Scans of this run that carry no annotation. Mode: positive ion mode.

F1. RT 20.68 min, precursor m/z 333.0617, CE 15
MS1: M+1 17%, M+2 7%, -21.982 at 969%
mz,intensity
232.842,999
145.879,790
243.849,604
274.843,534
276.792,523
205.840,511
263.827,488
313.809,441
250.842,418
251.162,407
164.874,395
190.850,383
207.834,383
197.889,372

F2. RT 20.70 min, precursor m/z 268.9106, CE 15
mz,intensity
210.880,999
212.868,546
246.101,463
209.872,380
224.914,339
233.831,290
192.855,257
176.912,248
252.945,248
132.905,240
210.934,240
213.847,240
155.890,232
158.142,232

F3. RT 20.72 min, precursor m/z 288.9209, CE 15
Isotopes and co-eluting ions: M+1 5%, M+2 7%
mz,intensity
206.868,999
166.882,868
156.892,776
210.877,774
172.863,670
229.872,636
173.871,605
108.052,592
185.868,592
112.901,539
114.902,513
151.124,486
169.052,486
113.114,460

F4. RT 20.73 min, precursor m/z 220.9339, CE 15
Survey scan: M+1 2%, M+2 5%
mz,intensity
130.899,999
140.907,859
175.998,679
154.051,658
153.027,599
142.055,460
165.914,440
150.913,420
132.905,320
136.946,320
156.887,320
133.911,300
152.907,300
146.935,280

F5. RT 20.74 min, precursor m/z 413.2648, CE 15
mz,intensity
293.836,999
142.953,903
292.755,903
300.978,884
265.807,879
260.802,846
267.807,846
243.883,807
278.836,788
283.819,769
356.806,769
233.860,730
294.831,692
212.858,653

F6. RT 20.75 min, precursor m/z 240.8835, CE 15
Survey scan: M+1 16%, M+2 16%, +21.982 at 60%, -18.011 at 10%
mz,intensity
198.834,999
128.060,949
116.908,874
132.905,774
185.881,774
234.835,774
183.914,674
196.893,674
150.907,649
203.878,575
133.922,500
198.932,475
168.926,450
165.911,421

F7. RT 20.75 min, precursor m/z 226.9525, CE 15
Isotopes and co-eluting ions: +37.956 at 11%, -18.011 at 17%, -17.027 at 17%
mz,intensity
149.907,999
167.919,503
167.912,457
133.080,382
149.902,361
142.911,308
210.842,280
149.913,266
124.958,252
150.904,224
196.113,224
194.961,177
117.014,168
164.940,159

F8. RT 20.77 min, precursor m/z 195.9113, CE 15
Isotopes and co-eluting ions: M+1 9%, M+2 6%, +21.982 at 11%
mz,intensity
127.143,999
156.986,928
137.083,785
107.075,666
104.957,567
150.912,545
132.046,404
138.952,333

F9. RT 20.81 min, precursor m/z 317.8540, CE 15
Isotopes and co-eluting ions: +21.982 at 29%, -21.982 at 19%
mz,intensity
211.019,999
232.031,979
186.955,685
185.068,666
198.904,666
156.888,627
282.909,627
222.890,607
116.058,529
212.141,529
175.010,524
132.907,509
218.965,509
190.874,490

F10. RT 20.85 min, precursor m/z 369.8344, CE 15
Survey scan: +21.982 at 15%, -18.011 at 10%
mz,intensity
232.857,999
179.821,666
132.905,533
173.964,466
336.858,444
256.904,433
106.026,400
280.821,377
123.056,366
323.928,366
252.821,355
314.774,355
171.858,344
205.846,344

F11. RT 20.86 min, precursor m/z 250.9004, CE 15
mz,intensity
192.056,999
164.987,754
148.967,648
189.849,648
178.909,508
184.927,508
192.980,508
132.905,505
133.911,473
235.058,421
175.896,403
172.860,386
128.870,350
155.963,333

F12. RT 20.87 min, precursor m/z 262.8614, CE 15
mz,intensity
200.883,999
144.868,494
234.110,458
236.879,433
129.879,371
214.829,371
218.889,340
236.904,340
204.245,299
218.899,299
114.879,288
209.872,288
168.921,268
231.950,268

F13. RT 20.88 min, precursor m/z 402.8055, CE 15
mz,intensity
254.850,999
317.259,494
261.793,482
340.808,482
188.917,471
136.065,459
266.797,448
127.004,436
196.906,436
203.845,425
286.889,425
315.266,425
356.842,390
249.826,379

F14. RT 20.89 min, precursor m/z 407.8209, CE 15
mz,intensity
302.845,999
254.855,957
172.953,893
206.902,829
318.792,808
136.065,744
224.910,723
225.912,723
296.826,723
346.410,723
347.809,638
302.758,617
231.844,595
187.922,553

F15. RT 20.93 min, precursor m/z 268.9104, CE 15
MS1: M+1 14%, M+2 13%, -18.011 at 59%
mz,intensity
188.914,999
180.920,929
167.087,736
268.911,719
229.101,683
158.099,648
165.922,631
109.058,561
196.916,508
246.903,508
138.876,491
169.881,491
190.844,489
210.895,421

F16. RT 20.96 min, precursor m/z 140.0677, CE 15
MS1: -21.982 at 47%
mz,intensity
104.070,999

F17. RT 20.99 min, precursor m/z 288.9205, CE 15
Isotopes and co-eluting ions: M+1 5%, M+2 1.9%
mz,intensity
206.900,999
212.868,897
204.903,726
128.870,590
198.878,544
227.887,488
205.128,465
226.888,403
198.858,386
204.932,386
114.986,363
203.086,363
223.829,352
204.970,340

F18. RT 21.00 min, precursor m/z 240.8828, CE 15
mz,intensity
134.892,999
179.084,736
198.930,666
192.913,596
193.158,473
177.871,456
116.927,403
128.067,403
172.960,366
143.946,333
158.903,298
138.147,280
189.831,280
205.059,245

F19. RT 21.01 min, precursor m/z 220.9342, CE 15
mz,intensity
184.873,999
206.915,885
113.906,749
133.912,636
140.974,590
163.130,454
148.908,431
205.868,431
171.175,386
151.918,363
157.896,340
167.178,340

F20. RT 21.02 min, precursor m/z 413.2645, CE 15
mz,intensity
356.933,999
222.912,858
249.834,740
268.816,599
355.800,588
224.917,523
268.970,517
357.749,517
260.776,494
274.941,494
413.260,482
265.808,470
347.834,458
326.810,447

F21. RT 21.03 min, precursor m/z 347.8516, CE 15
mz,intensity
204.833,999
206.899,591
266.836,444
204.839,444
249.835,440
136.062,371
248.826,337
202.842,323
282.869,323
266.830,316
287.850,295
307.867,295
222.906,282
284.837,282

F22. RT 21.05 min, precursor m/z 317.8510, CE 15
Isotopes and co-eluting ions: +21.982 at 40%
mz,intensity
272.886,999
254.888,758
233.868,740
258.822,740
168.929,706
146.925,689
235.889,672
164.811,620
199.869,603
260.896,586
282.876,568
223.070,551
236.828,517
141.852,498

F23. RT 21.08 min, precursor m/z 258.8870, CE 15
mz,intensity
194.908,999
177.064,917
128.873,386
209.878,373
218.941,360
144.060,297
198.929,297
231.110,285
212.922,278
224.908,259
237.795,240
176.899,215
212.854,215
107.902,195

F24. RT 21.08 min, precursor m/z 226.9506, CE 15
mz,intensity
149.905,999
192.977,713
132.902,706
133.911,698
150.908,528
139.003,445
168.923,385
140.914,371
150.915,357
163.958,356
132.907,352
178.914,327
149.910,322
167.071,312

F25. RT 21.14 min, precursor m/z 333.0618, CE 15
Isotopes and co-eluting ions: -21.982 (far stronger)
mz,intensity
248.851,999
240.875,755
199.798,574
188.846,532
162.869,489
270.857,478
104.959,446
260.114,436
187.833,372
317.950,372
188.836,351
242.112,351
186.951,330
292.887,330

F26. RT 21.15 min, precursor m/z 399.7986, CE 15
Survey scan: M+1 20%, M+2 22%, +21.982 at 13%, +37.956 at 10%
mz,intensity
247.798,999
335.824,859
338.859,647
299.144,633
246.106,591
326.798,591
298.356,563
289.102,535
221.896,520
298.823,520
264.803,506
295.824,492
196.884,478
164.916,464

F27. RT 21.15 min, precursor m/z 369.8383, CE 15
mz,intensity
323.915,999
349.690,847
310.800,803
250.975,739
180.906,630
220.845,630
258.875,630
259.017,608
274.807,543
265.811,456
294.787,456
182.962,434
248.850,434
252.821,434

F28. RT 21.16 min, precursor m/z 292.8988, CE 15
mz,intensity
212.882,999
237.104,999
209.876,984
207.881,921
274.210,872
131.907,829
187.849,808
174.860,765
232.833,765
188.845,744
250.844,723
192.881,701
197.950,617
242.869,617

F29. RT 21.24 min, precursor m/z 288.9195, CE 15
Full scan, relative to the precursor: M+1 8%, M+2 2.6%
mz,intensity
212.869,999
194.867,693
172.862,659
149.909,633
112.915,618
212.878,525
102.877,518
211.873,484
144.866,467
155.919,434
128.872,426
208.848,426
186.925,409
129.896,376

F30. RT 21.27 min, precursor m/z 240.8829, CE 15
mz,intensity
131.087,999
156.890,894
230.939,894
190.872,857
162.828,782
136.902,559

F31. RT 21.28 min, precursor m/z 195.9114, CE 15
mz,intensity
160.596,999

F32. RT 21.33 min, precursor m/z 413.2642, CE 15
mz,intensity
413.260,999
176.859,848
302.823,500
230.823,465
265.831,453
279.837,430
318.249,430
397.746,430
227.068,418
140.959,407
371.192,395
308.796,383
208.982,360
351.757,360

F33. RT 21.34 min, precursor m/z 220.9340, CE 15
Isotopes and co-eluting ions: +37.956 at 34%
mz,intensity
132.904,999
135.083,974
148.836,974
118.921,899
105.035,849
166.940,847
150.956,774
134.921,699
116.933,599
162.837,599
111.895,532
105.070,524
147.916,524
134.905,475

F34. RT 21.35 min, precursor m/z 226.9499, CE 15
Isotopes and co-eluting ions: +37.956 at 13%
mz,intensity
149.905,999
132.905,975
148.911,484
168.926,377
151.920,337
157.897,300
192.979,274
182.092,261
129.909,238
128.910,223
200.031,222
167.919,192
112.900,185
148.923,185

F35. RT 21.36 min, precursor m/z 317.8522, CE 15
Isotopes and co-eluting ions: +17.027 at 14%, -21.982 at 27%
mz,intensity
267.865,999
166.896,906
277.116,888
196.892,870
234.838,870
223.880,703
215.853,611
171.898,592
214.924,592
170.044,518
258.899,518
260.819,518
144.869,481
196.872,481

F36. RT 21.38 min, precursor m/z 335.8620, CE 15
mz,intensity
206.899,999
265.770,999
224.913,641
172.799,592
151.196,493
204.832,469
234.868,456
326.381,407
199.127,382
130.909,370
333.294,358
186.838,345
261.853,345
177.092,344

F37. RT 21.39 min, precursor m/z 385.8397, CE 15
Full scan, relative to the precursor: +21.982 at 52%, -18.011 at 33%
mz,intensity
351.968,999
238.803,816
257.883,799
147.182,733
210.892,733
233.890,733
268.879,733
350.825,716
274.854,699
174.903,682
344.761,682
266.802,633
323.804,616
213.836,583

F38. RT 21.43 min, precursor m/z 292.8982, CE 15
mz,intensity
225.130,999
143.179,797
233.156,670
227.905,632
189.867,569
282.966,531
214.882,493
170.889,443
226.075,405
127.888,392
172.872,392
202.891,392
202.886,367
235.139,367

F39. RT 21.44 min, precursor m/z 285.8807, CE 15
mz,intensity
209.872,999
209.876,952
192.867,269
252.947,248
194.872,239
120.004,230
210.882,223
172.858,220
245.897,220
192.883,202
125.001,183
192.875,180
208.888,178
162.935,173

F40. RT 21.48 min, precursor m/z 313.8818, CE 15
mz,intensity
249.837,999
213.882,736
110.906,701
250.831,666
178.103,614
248.882,614
140.957,596
171.859,596
173.836,579
135.002,561
191.843,561
192.848,543
127.862,526
215.828,526

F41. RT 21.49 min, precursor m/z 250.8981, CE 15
mz,intensity
132.904,999
150.917,782
162.941,782
152.876,666
190.874,565
151.921,548
183.854,463
105.074,434
144.939,391
208.867,391
182.915,376
140.963,348
148.922,345
211.004,333

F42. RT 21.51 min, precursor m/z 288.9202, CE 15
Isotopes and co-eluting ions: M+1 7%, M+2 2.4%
mz,intensity
194.863,999
186.874,799
211.874,699
210.870,691
212.869,669
229.134,614
174.865,585
219.917,557
165.843,528
210.879,517
172.813,514
191.867,514
158.909,500
154.029,483

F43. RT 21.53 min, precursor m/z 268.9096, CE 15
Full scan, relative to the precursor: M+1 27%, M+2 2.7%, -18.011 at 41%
mz,intensity
210.880,999
173.860,719
206.897,470
134.898,350
172.934,320
250.916,320
251.886,320
140.957,310
231.857,310
204.904,290
182.933,278
196.073,270
206.886,240
178.929,230

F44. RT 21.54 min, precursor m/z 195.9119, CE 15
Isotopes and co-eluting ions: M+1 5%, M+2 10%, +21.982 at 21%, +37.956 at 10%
mz,intensity
187.854,999
125.094,632
149.141,609
132.904,585
138.964,585
149.906,585
122.120,560
179.989,536
178.897,512
114.952,463
136.895,463
140.959,463
154.907,463
139.929,341

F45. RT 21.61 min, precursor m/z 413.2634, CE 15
mz,intensity
267.807,999
306.919,941
221.016,840
278.752,825
194.878,724
381.229,709
232.819,652
338.776,652
304.761,637
351.759,594
243.069,579
352.816,565
370.790,565
353.799,545

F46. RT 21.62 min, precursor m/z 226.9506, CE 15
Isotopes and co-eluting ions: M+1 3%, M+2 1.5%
mz,intensity
150.906,999
132.905,824
169.870,619
210.988,602
202.078,571
168.924,491
132.960,476
192.909,460
192.982,458
187.189,444
148.922,349
135.918,333
169.898,333
122.968,317

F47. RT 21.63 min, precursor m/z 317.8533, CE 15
mz,intensity
164.058,999
172.868,999
238.869,894
160.894,859
233.864,719
210.197,683
159.081,648
182.899,561
236.876,526
132.915,507
280.872,456
303.854,456
134.918,438
171.976,403

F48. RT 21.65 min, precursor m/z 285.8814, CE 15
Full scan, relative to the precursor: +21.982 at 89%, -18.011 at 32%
mz,intensity
209.871,999
227.881,239
209.865,179
229.873,157
212.868,145
128.910,144
209.882,144
210.874,139
181.154,137
250.898,132
212.879,121
230.877,116
128.872,115
228.884,107

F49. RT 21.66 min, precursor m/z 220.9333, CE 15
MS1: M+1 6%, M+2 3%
mz,intensity
148.911,999
209.960,404
116.909,366
133.912,337
133.903,303
181.974,236
100.946,183
162.041,183
151.922,168
178.922,168
128.905,152
129.062,152
182.047,152
118.146,145

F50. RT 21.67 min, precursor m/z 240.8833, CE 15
mz,intensity
136.884,999
221.823,696
178.900,605
169.931,545
100.925,515
152.898,500
159.933,408
184.881,348
206.897,288
134.905,272
138.905,272
120.955,257
170.916,257
114.079,242

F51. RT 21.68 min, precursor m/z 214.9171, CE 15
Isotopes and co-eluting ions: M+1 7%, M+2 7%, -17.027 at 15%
mz,intensity
128.966,999
137.062,886
140.919,848
130.908,811
176.006,603
137.977,584
132.905,434
158.926,434
134.931,415
135.909,396
214.916,358
134.904,302
128.060,283
173.096,283

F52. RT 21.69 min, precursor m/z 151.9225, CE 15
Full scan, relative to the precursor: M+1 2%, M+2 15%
mz,intensity
118.549,999
118.922,766
133.974,500

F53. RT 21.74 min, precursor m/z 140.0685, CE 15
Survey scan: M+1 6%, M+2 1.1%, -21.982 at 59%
mz,intensity
104.490,999

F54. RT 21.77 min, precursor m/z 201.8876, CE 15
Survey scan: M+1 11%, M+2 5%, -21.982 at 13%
mz,intensity
129.067,999
156.888,764
103.100,754
116.934,676
124.917,558
159.107,558
163.918,500

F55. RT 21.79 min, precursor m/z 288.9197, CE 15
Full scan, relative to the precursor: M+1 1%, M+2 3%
mz,intensity
264.328,999
186.898,717
190.851,692
226.900,628
162.913,615
278.726,615
192.877,601
112.898,548
233.860,512
209.877,500
224.826,448
235.044,435
263.856,410
218.874,375

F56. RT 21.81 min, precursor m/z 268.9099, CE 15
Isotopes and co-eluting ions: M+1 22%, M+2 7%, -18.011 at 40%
mz,intensity
113.897,999
211.915,947
228.892,779
192.871,610
206.900,556
210.882,519
135.001,493
156.892,491
209.871,480
148.927,480
140.960,467
212.869,467
194.880,449
224.910,441

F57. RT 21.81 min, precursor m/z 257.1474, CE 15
mz,intensity
129.881,999
182.916,888
198.935,839
180.919,809
138.967,634
140.915,602
192.854,602
200.927,587
164.896,571
170.867,571
135.873,555
239.899,523
116.932,507
239.874,507

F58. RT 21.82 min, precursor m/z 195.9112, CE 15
mz,intensity
136.047,999
138.950,999
120.970,812
142.905,812
108.052,749
114.950,656
120.956,656
119.966,562
113.864,500
140.963,500
106.948,468
121.035,468
117.112,464

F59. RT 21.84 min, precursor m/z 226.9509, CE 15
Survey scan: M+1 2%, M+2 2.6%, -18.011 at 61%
mz,intensity
149.907,999
118.145,470
132.903,429
120.056,276
157.034,259
151.039,235
209.187,229
116.935,194
151.924,181
169.924,170
133.901,165
136.907,159
211.114,143
134.905,141

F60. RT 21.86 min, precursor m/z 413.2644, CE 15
mz,intensity
413.259,999
413.268,983
136.910,639
324.839,554
353.764,492
397.779,443
320.809,430
187.958,418
265.797,418
355.810,418
352.804,406
207.019,394
353.797,394
273.125,381

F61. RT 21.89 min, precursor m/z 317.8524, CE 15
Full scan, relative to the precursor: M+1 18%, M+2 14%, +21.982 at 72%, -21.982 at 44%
mz,intensity
175.829,999
231.874,714
199.028,700
140.875,610
186.897,571
181.055,558
217.872,558
256.105,519
128.895,493
176.051,480
194.110,480
191.088,467
212.851,454
254.807,441

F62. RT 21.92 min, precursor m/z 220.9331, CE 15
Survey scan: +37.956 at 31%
mz,intensity
111.890,999
128.107,999
138.964,938
151.924,816
169.930,754
179.082,754
130.901,714
107.060,693
115.061,652
149.917,612
134.049,591
190.084,530
133.903,469
122.947,466

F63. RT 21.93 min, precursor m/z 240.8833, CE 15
mz,intensity
174.138,999
189.057,743
122.950,577
181.018,563
127.889,448
180.902,346
112.078,333
149.903,295
129.072,282
170.928,269
196.088,243
136.908,233
136.901,228
172.861,205

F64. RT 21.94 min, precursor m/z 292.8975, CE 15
mz,intensity
227.878,999
260.893,928
232.870,696
131.934,678
128.872,624
186.877,589
210.895,553
194.869,535
242.882,535
160.861,500
216.868,500
277.874,500
248.876,482
176.822,480

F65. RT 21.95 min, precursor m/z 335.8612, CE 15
mz,intensity
224.912,999
233.868,821
136.900,655
282.814,621
122.098,543
171.861,524
272.888,500
206.895,488
132.905,466
278.855,455
206.833,433
256.883,433
222.906,400
279.862,344

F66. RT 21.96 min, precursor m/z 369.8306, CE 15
mz,intensity
209.890,999
360.305,943
265.841,906
288.269,906
214.883,814
324.875,740
117.070,703
266.879,703
249.847,694
334.836,611
205.832,518
214.830,518
284.886,518
274.845,481

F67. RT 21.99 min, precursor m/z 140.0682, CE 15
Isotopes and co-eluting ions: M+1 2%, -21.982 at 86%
mz,intensity
100.943,999
129.259,954
136.106,719

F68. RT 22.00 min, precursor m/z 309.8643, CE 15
mz,intensity
209.873,999
250.900,356
211.870,171
210.874,124
227.884,97
228.879,70
274.084,58
278.861,56
189.849,54
189.867,52
192.870,51
224.837,49
245.886,48
183.118,43

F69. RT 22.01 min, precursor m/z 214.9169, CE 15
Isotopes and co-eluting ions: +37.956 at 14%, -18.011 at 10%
mz,intensity
201.046,999
132.907,706
174.856,632
158.929,594
135.906,464
111.891,390
126.912,371
141.901,371
200.984,371
153.906,316
200.903,316
143.085,279

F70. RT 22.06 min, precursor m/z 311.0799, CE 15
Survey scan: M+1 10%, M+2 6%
mz,intensity
209.871,999
211.877,297
227.882,233
209.877,225
210.872,197
200.857,154
175.092,140
228.885,140
251.900,133
269.078,119
250.898,116
227.886,115
164.864,114
140.961,109

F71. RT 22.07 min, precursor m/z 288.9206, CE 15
mz,intensity
210.871,999
206.903,924
232.830,774
212.865,753
132.897,699
156.892,508
212.874,501
193.871,500
254.847,500
229.870,487
151.200,474
236.848,450
106.950,411
134.984,387

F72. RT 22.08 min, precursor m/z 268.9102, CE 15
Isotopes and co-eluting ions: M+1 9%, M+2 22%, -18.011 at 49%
mz,intensity
210.880,999
190.882,655
195.884,481
211.909,442
192.882,363
198.928,339
194.860,307
155.972,284
228.896,229
164.047,221
187.852,221
152.898,213
187.871,205
231.860,205

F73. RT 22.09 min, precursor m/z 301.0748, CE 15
mz,intensity
209.876,999
198.887,918
211.891,856
120.954,795
255.867,775
240.875,693
183.090,673
174.900,632
245.112,632
243.852,612
108.941,591
175.852,591
256.871,591
120.884,571

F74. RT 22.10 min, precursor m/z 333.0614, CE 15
mz,intensity
185.082,999
258.885,757
232.829,728
218.847,699
266.844,628
307.871,614
233.838,557
247.033,542
194.873,528
246.805,500
173.984,471
205.841,469
243.839,457
310.334,457

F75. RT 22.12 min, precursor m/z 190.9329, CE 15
mz,intensity
150.913,999
150.917,914
132.905,875
134.893,793
130.911,601
121.074,504
116.935,465
107.048,422
134.900,410
136.043,383
185.833,383
170.911,369
135.046,328
153.909,301

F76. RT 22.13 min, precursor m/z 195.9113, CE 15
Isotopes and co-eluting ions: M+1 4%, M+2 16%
mz,intensity
140.960,999
108.053,806
151.078,518
153.910,493
169.048,385
132.953,360
107.052,312
132.905,286
136.900,265
117.932,253
139.965,228
145.091,205

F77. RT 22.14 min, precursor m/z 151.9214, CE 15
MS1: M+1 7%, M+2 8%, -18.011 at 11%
mz,intensity
110.557,999

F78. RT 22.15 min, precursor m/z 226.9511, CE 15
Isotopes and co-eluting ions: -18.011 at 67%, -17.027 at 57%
mz,intensity
132.903,999
149.908,949
150.914,516
167.917,250
146.923,249
187.074,225
147.165,191
192.984,176
168.925,157
148.921,132
133.903,113
181.031,113
111.902,93
212.929,88

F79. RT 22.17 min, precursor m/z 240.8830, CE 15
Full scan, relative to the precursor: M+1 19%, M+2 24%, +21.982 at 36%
mz,intensity
151.907,999
205.899,646
170.831,617
236.143,573
133.900,500
156.888,500
150.902,470
185.911,397
132.905,382
140.960,323
205.860,323
227.847,323
149.906,309
153.912,309

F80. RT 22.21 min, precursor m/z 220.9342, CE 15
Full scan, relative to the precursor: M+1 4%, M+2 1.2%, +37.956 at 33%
mz,intensity
111.891,999
180.899,809
151.039,482
141.071,465
104.959,425
139.005,413
164.073,344
150.912,326
107.087,310
191.002,310
155.076,290
133.907,258

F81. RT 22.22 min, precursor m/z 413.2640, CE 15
mz,intensity
413.267,999
121.100,565
204.835,484
214.919,463
283.814,443
283.799,433
326.833,422
240.868,402
267.809,391
311.089,371
326.764,340
206.906,319
366.229,309
271.766,288

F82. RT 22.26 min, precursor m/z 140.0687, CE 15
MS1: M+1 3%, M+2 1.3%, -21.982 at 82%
mz,intensity
107.238,999
100.959,799

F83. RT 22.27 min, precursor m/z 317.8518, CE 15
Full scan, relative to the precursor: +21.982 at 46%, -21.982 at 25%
mz,intensity
260.869,999
262.840,976
217.889,908
215.845,840
221.847,795
194.879,749
136.909,726
194.905,726
212.061,704
155.896,681
253.846,659
300.886,636
172.865,590
209.874,590

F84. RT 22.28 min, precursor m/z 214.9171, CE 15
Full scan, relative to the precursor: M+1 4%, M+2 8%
mz,intensity
167.916,999
149.077,913
163.888,885
202.079,742
208.758,742
136.895,571
201.046,565
142.926,542
112.926,457
202.074,363

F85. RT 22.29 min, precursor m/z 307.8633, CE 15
mz,intensity
209.873,999
250.905,345
227.881,166
250.898,107
210.876,101
251.897,94
210.883,92
192.867,65
171.858,63
268.914,61
207.878,59
228.884,55
205.008,52
254.840,51

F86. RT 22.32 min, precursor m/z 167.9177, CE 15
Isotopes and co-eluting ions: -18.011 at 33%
mz,intensity
125.701,999
151.932,799
111.113,628
142.694,542

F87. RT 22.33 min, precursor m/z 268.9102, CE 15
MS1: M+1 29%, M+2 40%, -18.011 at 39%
mz,intensity
210.881,999
193.085,500
128.894,418
162.915,400
203.847,400
209.873,363
254.937,354
239.155,345
205.863,336
107.074,327
237.856,318
162.880,309
178.909,309
192.917,309

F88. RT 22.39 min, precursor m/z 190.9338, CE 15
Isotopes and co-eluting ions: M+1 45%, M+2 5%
mz,intensity
132.902,999
150.913,552
170.928,482
135.027,465
107.048,447
134.896,377
132.960,245
132.907,226
144.845,210
169.921,210
130.899,193
173.935,167
149.146,158
135.041,140

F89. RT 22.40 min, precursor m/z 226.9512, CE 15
mz,intensity
149.906,999
148.922,808
132.902,574
138.966,478
204.833,446
120.951,330
148.021,330
150.910,324
177.956,319
190.937,276
188.902,244
183.954,213
150.916,208
190.928,202

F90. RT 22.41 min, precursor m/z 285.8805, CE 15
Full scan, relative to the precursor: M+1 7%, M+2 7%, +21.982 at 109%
mz,intensity
209.872,999
192.873,360
210.873,160
172.864,157
127.887,136
199.926,119
184.993,107
227.885,105
211.867,88
210.867,81
234.847,80
260.110,79
195.024,65
208.894,65

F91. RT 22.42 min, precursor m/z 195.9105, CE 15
mz,intensity
120.950,999
140.961,504
136.892,273
144.919,255
140.916,235
138.965,213
166.215,196
132.900,179
138.951,179
118.972,162
132.981,162
136.902,154
140.911,152
142.973,143

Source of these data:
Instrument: Waters SYNAPT G2-S
